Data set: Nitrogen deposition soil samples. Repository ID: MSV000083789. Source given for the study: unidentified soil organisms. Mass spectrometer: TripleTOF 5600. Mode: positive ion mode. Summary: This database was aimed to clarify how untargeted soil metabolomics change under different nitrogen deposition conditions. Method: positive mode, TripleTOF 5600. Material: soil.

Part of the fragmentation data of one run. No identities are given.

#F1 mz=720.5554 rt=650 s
184.0716 (0.06)
299.2582 (0.37)
355.3126 (0.06)
384.3229 (0.13)
385.3111 (0.06)
385.3318 (0.14)
386.3306 (0.21)
401.3529 (0.06)
402.3535 (0.20)
403.3619 (0.12)
523.4650 (0.29)
667.6017 (0.86)
685.4319 (1.00)
685.5861 (0.08)
685.6141 (0.07)
703.4599 (0.09)
703.6193 (0.49)
720.5624 (0.07)

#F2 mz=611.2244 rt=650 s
73.0481 (0.09)
147.0644 (0.07)
148.0649 (0.03)
221.0833 (0.17)
222.0849 (0.11)
266.9983 (0.17)
267.9984 (0.16)
281.0498 (0.15)
282.0505 (0.14)
326.9627 (0.02)
327.9650 (0.05)
355.0681 (0.30)
356.0680 (1.00)
400.9791 (0.04)
401.9843 (0.12)
416.0340 (0.05)
490.0491 (0.03)
578.1231 (0.02)

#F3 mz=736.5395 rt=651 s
72.0829 (0.01)
74.0981 (0.44)
383.1409 (0.04)
439.1978 (0.05)
439.2185 (0.02)
495.2569 (0.22)
551.3256 (0.17)
556.5002 (0.02)
607.3690 (0.02)
607.3896 (0.02)
607.4149 (0.03)
608.3962 (0.01)
663.4257 (0.03)
663.4447 (0.04)
663.4699 (0.07)
664.4609 (0.04)
722.5443 (0.05)
736.5377 (1.00)

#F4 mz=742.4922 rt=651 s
80.0512 (1.00)
383.1431 (0.02)
439.2044 (0.07)
495.2662 (0.26)
551.3279 (0.30)
552.3290 (0.01)
607.3906 (0.36)
663.4521 (0.72)
664.4514 (0.01)
742.4933 (0.62)

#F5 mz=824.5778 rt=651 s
80.0507 (0.17)
161.1185 (0.02)
162.1133 (0.02)
162.1260 (0.04)
162.1449 (0.04)
327.0847 (0.04)
383.1413 (0.16)
413.3775 (0.06)
414.3784 (0.01)
439.2014 (0.29)
495.2653 (1.00)
551.3350 (0.38)
551.3643 (0.02)
607.3870 (0.03)
663.4491 (0.02)
824.5825 (0.04)

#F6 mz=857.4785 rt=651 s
116.9705 (0.09)
194.1060 (0.03)
194.1238 (0.05)
195.0370 (1.00)
664.4544 (0.03)
677.5683 (0.03)
685.4448 (0.09)
686.4153 (0.02)
686.4571 (0.18)
695.6010 (0.02)
857.4871 (0.37)

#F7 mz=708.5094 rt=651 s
383.1420 (0.04)
439.2031 (0.13)
495.2650 (0.50)
495.3136 (0.01)
496.2617 (0.01)
551.3283 (0.53)
552.3269 (0.01)
607.3898 (0.63)
608.3765 (0.01)
608.3947 (0.01)
663.4531 (1.00)
664.4496 (0.03)
685.4346 (0.17)
708.5100 (0.46)

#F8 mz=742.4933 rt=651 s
80.0509 (1.00)
383.1414 (0.02)
439.2053 (0.07)
495.2659 (0.29)
551.3300 (0.33)
607.3915 (0.42)
663.4520 (0.72)
664.4286 (0.02)
664.4568 (0.05)
742.4938 (0.56)

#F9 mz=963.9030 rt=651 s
100.1130 (0.01)
122.0975 (0.01)
301.1636 (0.02)
364.3560 (0.03)
381.3841 (0.09)
627.6249 (0.01)
645.6276 (0.60)
645.6918 (0.01)
646.6256 (0.01)
663.6360 (0.16)
685.4280 (0.01)
927.8782 (0.04)
927.9113 (0.01)
945.8951 (0.20)
963.9041 (1.00)

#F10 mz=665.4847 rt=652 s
327.0783 (0.09)
381.3865 (0.06)
383.1391 (0.21)
383.4022 (0.04)
384.1448 (0.09)
385.1465 (0.06)
439.2038 (0.32)
440.2045 (0.28)
441.2070 (0.25)
495.2639 (0.44)
496.2677 (0.41)
497.2722 (0.96)
551.3227 (0.09)
552.3309 (0.20)
553.3324 (0.89)
608.3901 (0.17)
609.3953 (1.00)
647.6409 (0.16)

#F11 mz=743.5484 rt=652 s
80.0510 (1.00)
81.0542 (0.14)
383.1447 (0.01)
384.3237 (0.02)
439.2039 (0.04)
440.2069 (0.05)
495.2617 (0.07)
496.2683 (0.24)
551.3304 (0.05)
552.3306 (0.29)
607.3890 (0.06)
608.3930 (0.35)
663.4326 (0.02)
663.4552 (0.05)
664.4520 (0.75)
665.4551 (0.02)
685.3924 (0.01)
685.4355 (0.10)

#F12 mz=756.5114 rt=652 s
80.0518 (0.26)
94.0657 (0.68)
383.1379 (0.25)
439.1983 (0.31)
440.2061 (0.19)
440.2376 (0.12)
495.2694 (0.66)
495.3007 (0.16)
496.2478 (0.30)
496.2733 (1.00)
552.3238 (0.35)
552.3477 (0.17)
607.3972 (0.28)
608.3852 (0.17)
608.4114 (0.25)
663.4422 (0.18)
685.4186 (0.14)
756.5214 (0.18)
